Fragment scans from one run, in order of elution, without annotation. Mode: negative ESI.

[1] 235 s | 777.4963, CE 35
big peaks [> 30 %]: m/z 112.985
mid-size peaks [10–30 %]: m/z 663.504
small peaks [≤ 10 %]: m/z 96.011 114.879 118.850 141.925 169.959 188.108 200.194 224.018 298.775 377.155 434.374 452.382 546.202 777.494

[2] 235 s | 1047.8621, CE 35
big peaks [> 30 %]: m/z 383.351 663.504 664.507
mid-size peaks [10–30 %]: m/z 337.346 384.354 434.373 435.376 452.383 453.386 1002.623
small peaks [≤ 10 %]: m/z 116.071 168.113 171.149 186.124 259.984 282.279 284.233 285.864 338.349 351.300 397.242 426.938 482.394 483.397 517.440 520.798 568.908 574.012

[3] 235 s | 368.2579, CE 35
big peaks [> 30 %]: m/z 116.050 368.258
mid-size peaks [10–30 %]: m/z 224.076 296.097 324.092
small peaks [≤ 10 %]: m/z 61.016 98.102 116.848 156.998 183.049 199.045 199.861 256.943 268.064

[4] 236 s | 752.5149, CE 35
big peaks [> 30 %]: m/z 752.511
mid-size peaks [10–30 %]: m/z 310.275 352.236 397.113 427.242 456.411 590.451 610.259 689.520 706.546
small peaks [≤ 10 %]: m/z 95.020 102.003 119.877 125.828 149.837 294.972

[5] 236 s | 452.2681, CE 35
big peaks [> 30 %]: m/z 338.349 384.355
small peaks [≤ 10 %]: m/z 105.913 129.929 181.891 233.151 279.715 293.795

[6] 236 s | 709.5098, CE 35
big peaks [> 30 %]: m/z 434.376 452.387 663.509
mid-size peaks [10–30 %]: m/z 482.398
small peaks [≤ 10 %]: m/z 116.072 126.056 168.114 171.150 181.099 186.125 215.141 282.281 284.235 328.225 351.302 353.256 397.247 464.388 502.440 589.509 663.409 663.444

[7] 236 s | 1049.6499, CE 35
big peaks [> 30 %]: m/z 959.618 1003.644
mid-size peaks [10–30 %]: m/z 664.508
small peaks [≤ 10 %]: m/z 157.097 164.071 172.108 203.082 214.118 215.081 236.165 298.155 383.352 384.354 418.207 434.374 550.265 649.331 663.505 665.510 691.344 735.369 941.613

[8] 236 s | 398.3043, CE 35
big peaks [> 30 %]: m/z 398.305
mid-size peaks [10–30 %]: m/z 116.050
small peaks [≤ 10 %]: m/z 152.837 198.969 373.813

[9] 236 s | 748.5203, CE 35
big peaks [> 30 %]: m/z 452.383 663.504
mid-size peaks [10–30 %]: m/z 434.373 482.395
small peaks [≤ 10 %]: m/z 94.967 115.975 116.071 122.071 128.948 155.990 168.113 186.123 210.243 219.982 284.233 288.301 351.300 353.254 373.898 397.242 452.416 476.200

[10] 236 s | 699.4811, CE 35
big peaks [> 30 %]: m/z 434.376 452.387 663.509 699.486
mid-size peaks [10–30 %]: m/z 482.398
small peaks [≤ 10 %]: m/z 116.072 126.056 168.115 171.150 186.125 198.125 215.141 282.281 284.235 351.303 353.256 397.247 452.348 464.386 502.440 589.510 663.409 663.445

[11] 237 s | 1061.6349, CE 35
big peaks [> 30 %]: m/z 1015.626
mid-size peaks [10–30 %]: m/z 971.617
small peaks [≤ 10 %]: m/z 112.846 112.850 130.061 162.055 201.124 236.102 259.118 287.176 301.128 365.160 418.207 425.180 511.253 536.248 554.238 554.394 677.327 677.519 683.452 697.331 721.357 848.527 886.561 941.607

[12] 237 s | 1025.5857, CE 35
big peaks [> 30 %]: m/z 989.608
small peaks [≤ 10 %]: m/z 109.956 109.959 122.089 130.115 133.989 154.913 236.102 301.130 365.159 365.314 411.358 422.339 425.180 528.380 554.238 657.435 697.330 822.512 860.552 989.433 1025.585

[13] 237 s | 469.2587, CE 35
big peaks [> 30 %]: m/z 136.161 154.134 213.069 315.138 333.072 378.973 423.122

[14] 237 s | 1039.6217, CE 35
big peaks [> 30 %]: m/z 959.618 1003.644
mid-size peaks [10–30 %]: m/z 418.207
small peaks [≤ 10 %]: m/z 164.071 172.108 186.124 203.081 214.118 215.081 232.108 277.129 277.154 298.155 376.197 420.227 432.223 481.243 533.239 536.249 550.265 691.343 735.370 929.604 941.608 959.505 985.632 993.619 1039.620

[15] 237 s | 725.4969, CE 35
big peaks [> 30 %]: m/z 460.392 478.403 689.525 725.502
mid-size peaks [10–30 %]: m/z 397.246
small peaks [≤ 10 %]: m/z 116.072 126.056 168.115 174.093 186.125 209.129 215.140 284.234 308.296 377.319 409.777 490.403 508.414 537.559 553.716 565.411 615.520 634.263 674.485 679.532 679.610 689.422 703.530

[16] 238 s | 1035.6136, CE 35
big peaks [> 30 %]: m/z 989.607
small peaks [≤ 10 %]: m/z 109.955 109.960 130.061 162.055 236.102 242.117 259.118 301.129 365.160 422.337 425.181 510.367 528.378 554.238 657.436 697.332 822.514 860.551

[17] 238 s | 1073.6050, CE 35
big peaks [> 30 %]: m/z 689.520 1037.629
mid-size peaks [10–30 %]: m/z 337.345 383.351 460.389 478.399 536.249 993.604
small peaks [≤ 10 %]: m/z 112.916 134.060 138.980 294.912 306.935 321.161 365.103 377.316 466.208 573.916 725.328

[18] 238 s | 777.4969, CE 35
big peaks [> 30 %]: m/z 112.985
mid-size peaks [10–30 %]: m/z 663.505
small peaks [≤ 10 %]: m/z 98.855 99.070 127.863 129.148 511.712

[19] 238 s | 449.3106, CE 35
big peaks [> 30 %]: m/z 337.346 383.351
small peaks [≤ 10 %]: m/z 71.909 120.882

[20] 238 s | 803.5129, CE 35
big peaks [> 30 %]: m/z 112.985 139.006 689.516
mid-size peaks [10–30 %]: m/z 100.933 156.871 178.029 225.811 378.003 661.337
small peaks [≤ 10 %]: m/z 102.974

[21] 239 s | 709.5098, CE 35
big peaks [> 30 %]: m/z 452.387 663.509
mid-size peaks [10–30 %]: m/z 434.376 482.398
small peaks [≤ 10 %]: m/z 116.072 130.087 168.115 171.151 181.099 186.125 215.140 282.281 284.235 351.302 397.247 589.508 663.410 663.443

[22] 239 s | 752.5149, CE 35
big peaks [> 30 %]: m/z 689.519 752.512
mid-size peaks [10–30 %]: m/z 106.057 109.102 124.053 157.904 177.091 270.870 325.652 337.720 477.926

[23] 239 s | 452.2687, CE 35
big peaks [> 30 %]: m/z 384.355
mid-size peaks [10–30 %]: m/z 84.002 135.179 338.349
small peaks [≤ 10 %]: m/z 79.888 254.097

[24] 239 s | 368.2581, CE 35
big peaks [> 30 %]: m/z 224.076 296.097 324.092 368.258
mid-size peaks [10–30 %]: m/z 116.050 156.998 181.034 183.050 199.045 251.998 268.066
small peaks [≤ 10 %]: m/z 63.903 126.138 177.206

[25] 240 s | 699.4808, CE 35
big peaks [> 30 %]: m/z 434.376 452.387 663.509 699.486
mid-size peaks [10–30 %]: m/z 482.398
small peaks [≤ 10 %]: m/z 116.072 126.056 138.999 168.114 171.150 186.125 215.140 246.969 282.280 284.233 351.302 397.247 440.268 589.510

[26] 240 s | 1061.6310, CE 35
big peaks [> 30 %]: m/z 1015.624
mid-size peaks [10–30 %]: m/z 677.519
small peaks [≤ 10 %]: m/z 112.846 112.850 130.061 162.055 236.103 259.119 301.128 337.345 365.160 383.351 418.206 425.179 434.372 448.352 452.383 482.393 554.238 554.394 683.452 697.331 721.349 830.522 848.529 886.564 971.617 1015.495

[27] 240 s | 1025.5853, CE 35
big peaks [> 30 %]: m/z 989.609
mid-size peaks [10–30 %]: m/z 1025.589
small peaks [≤ 10 %]: m/z 109.956 130.061 143.966 149.929 173.005 176.134 185.909 229.039 236.103 244.052 408.763 425.182 426.082 528.379 614.283 657.435 860.555

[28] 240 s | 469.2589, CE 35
big peaks [> 30 %]: m/z 100.866 112.985 168.976 202.034 243.222 333.071 398.239 423.121

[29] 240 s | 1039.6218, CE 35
big peaks [> 30 %]: m/z 959.618 1003.644
small peaks [≤ 10 %]: m/z 164.071 172.108 186.123 203.081 214.118 215.081 228.134 297.132 299.755 303.824 418.208 432.222 536.250 550.265 649.332 677.332 691.344 735.369 929.608 941.609 959.506 985.637 993.615 1003.769 1039.624

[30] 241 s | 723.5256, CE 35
big peaks [> 30 %]: m/z 679.531 689.525
mid-size peaks [10–30 %]: m/z 435.379 436.383 453.390 454.394 460.393 478.403
small peaks [≤ 10 %]: m/z 116.072 130.087 168.115 169.118 186.125 283.285 352.304 397.247 411.263 412.266 413.266 434.376 452.387 482.396 483.401 484.404 508.412 677.526 678.527 679.432

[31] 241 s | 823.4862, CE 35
big peaks [> 30 %]: m/z 100.933 115.920 158.975
mid-size peaks [10–30 %]: m/z 118.103 144.922 144.951 173.198 175.215 226.759 289.728 289.831 293.236 483.268 547.480
small peaks [≤ 10 %]: m/z 93.097 97.968 131.933

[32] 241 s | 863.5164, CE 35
big peaks [> 30 %]: m/z 100.933 115.920 158.975 178.105 207.167 305.868 370.744 416.289 707.163 714.390 776.381
mid-size peaks [10–30 %]: m/z 94.940 110.921 141.008 141.857 154.052 160.083

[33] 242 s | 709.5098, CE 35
big peaks [> 30 %]: m/z 434.376 452.387 663.509
mid-size peaks [10–30 %]: m/z 482.399
small peaks [≤ 10 %]: m/z 116.072 130.087 168.114 186.125 282.281 343.187 351.303 397.247 418.385 566.294 589.506 663.444 709.516

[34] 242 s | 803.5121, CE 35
big peaks [> 30 %]: m/z 112.985 135.166 162.170 238.135 721.700
mid-size peaks [10–30 %]: m/z 95.031

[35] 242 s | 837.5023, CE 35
big peaks [> 30 %]: m/z 100.933 115.920 158.975
small peaks [≤ 10 %]: m/z 99.925 116.928 722.818 761.450

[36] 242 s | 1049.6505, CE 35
big peaks [> 30 %]: m/z 959.619 1003.644
mid-size peaks [10–30 %]: m/z 536.251
small peaks [≤ 10 %]: m/z 109.893 187.839 192.206 221.786 384.745 418.207 500.886 641.232 691.343 941.614

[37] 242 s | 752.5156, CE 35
big peaks [> 30 %]: m/z 99.128 164.036 285.778 308.731 393.480 436.364 457.296 535.095 556.173 616.298 616.459 625.335 689.520 706.543 716.538 752.506

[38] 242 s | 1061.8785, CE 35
big peaks [> 30 %]: m/z 383.351 677.519 1015.625
mid-size peaks [10–30 %]: m/z 337.346 434.373 452.384 482.394
small peaks [≤ 10 %]: m/z 116.071 130.087 162.055 168.113 181.097 185.165 186.124 229.155 282.278 298.248 351.299 365.160 411.259 425.181 554.236 554.394 603.518 683.452 848.528 971.618 1061.878

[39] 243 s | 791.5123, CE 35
big peaks [> 30 %]: m/z 112.985
mid-size peaks [10–30 %]: m/z 677.519
small peaks [≤ 10 %]: m/z 110.975 124.073 168.113 186.125 228.871 235.132 323.825 411.260 434.373 452.384 648.772 699.500 791.501

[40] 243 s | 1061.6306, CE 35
big peaks [> 30 %]: m/z 383.351 452.384 677.519 1015.624
mid-size peaks [10–30 %]: m/z 337.346 434.373 482.394
small peaks [≤ 10 %]: m/z 112.847 116.071 119.952 130.087 168.113 185.165 186.124 282.279 298.249 330.410 351.299 365.161 411.259 429.956 448.354 554.238 683.447 697.335 848.526 886.567

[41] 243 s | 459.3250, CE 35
big peaks [> 30 %]: m/z 459.325
small peaks [≤ 10 %]: m/z 135.073 186.928 195.148 218.029 254.915 322.901 346.054 351.791 353.212 403.262

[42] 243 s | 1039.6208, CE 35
big peaks [> 30 %]: m/z 959.617 1003.644
small peaks [≤ 10 %]: m/z 108.089 115.115 138.908 191.018 201.180 242.814 250.717 306.140 339.123 432.224 442.957 450.459 536.251 568.194 958.450

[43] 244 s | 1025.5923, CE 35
big peaks [> 30 %]: m/z 989.619
mid-size peaks [10–30 %]: m/z 104.847 113.049 114.046 119.865 141.942 143.865 242.888 265.970 449.373 870.017

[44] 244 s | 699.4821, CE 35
big peaks [> 30 %]: m/z 434.375 524.537 663.508 699.486
mid-size peaks [10–30 %]: m/z 88.940 118.144 122.908 165.795 248.188 280.289 350.424 428.667 452.386 461.004 672.125

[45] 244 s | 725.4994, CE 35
big peaks [> 30 %]: m/z 679.531
mid-size peaks [10–30 %]: m/z 435.380 436.383 453.390 454.393
small peaks [≤ 10 %]: m/z 130.087 131.091 168.114 169.118 185.166 186.125 282.280 283.284 298.250 411.263 412.266 413.268 434.376 452.387 482.398 483.401 484.404 605.528 677.525 678.528 679.427 679.464 689.524

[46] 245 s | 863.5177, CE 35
big peaks [> 30 %]: m/z 100.933 115.920 158.975
small peaks [≤ 10 %]: m/z 94.102 99.925 106.093 116.934 278.157 294.716 369.211 549.362 627.038

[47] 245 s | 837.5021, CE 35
big peaks [> 30 %]: m/z 100.933 115.920 158.975
small peaks [≤ 10 %]: m/z 99.925 116.928 761.451

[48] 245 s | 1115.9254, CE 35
big peaks [> 30 %]: m/z 677.518
mid-size peaks [10–30 %]: m/z 434.372 437.397 452.383
small peaks [≤ 10 %]: m/z 130.087 141.116 168.113 186.123 225.185 227.200 229.154 282.278 295.688 298.247 351.298 411.259 482.393 512.308 543.817 677.451 976.085 991.161 1025.702 1052.645 1069.725 1077.658

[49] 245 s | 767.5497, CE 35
big peaks [> 30 %]: m/z 677.519
mid-size peaks [10–30 %]: m/z 434.373 452.383 482.394
small peaks [≤ 10 %]: m/z 89.023 122.144 130.087 168.113 185.165 186.123 199.102 231.137 263.911 282.279 298.248 323.223 351.300 411.259 636.120 659.902 677.451 677.588 704.539

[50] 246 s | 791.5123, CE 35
big peaks [> 30 %]: m/z 112.985
mid-size peaks [10–30 %]: m/z 677.520
small peaks [≤ 10 %]: m/z 130.087 224.962 231.871 245.065 316.335 370.398 383.351 434.373 445.545 452.384 482.394 699.500 762.202 784.999 791.502

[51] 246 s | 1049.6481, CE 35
big peaks [> 30 %]: m/z 959.620 1003.636
mid-size peaks [10–30 %]: m/z 128.979 151.120 162.087 234.896 248.301 354.733 357.803 708.766

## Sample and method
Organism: Homo sapiens
Acquired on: Obitrap ID-X Tribrid
Sample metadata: method: HILIC, negative ESI, metabolomics; clinical group: deceased body donor; decomposition stage: Skeletonised; time: 872 days post-mortem; material: tibial bone
Dataset: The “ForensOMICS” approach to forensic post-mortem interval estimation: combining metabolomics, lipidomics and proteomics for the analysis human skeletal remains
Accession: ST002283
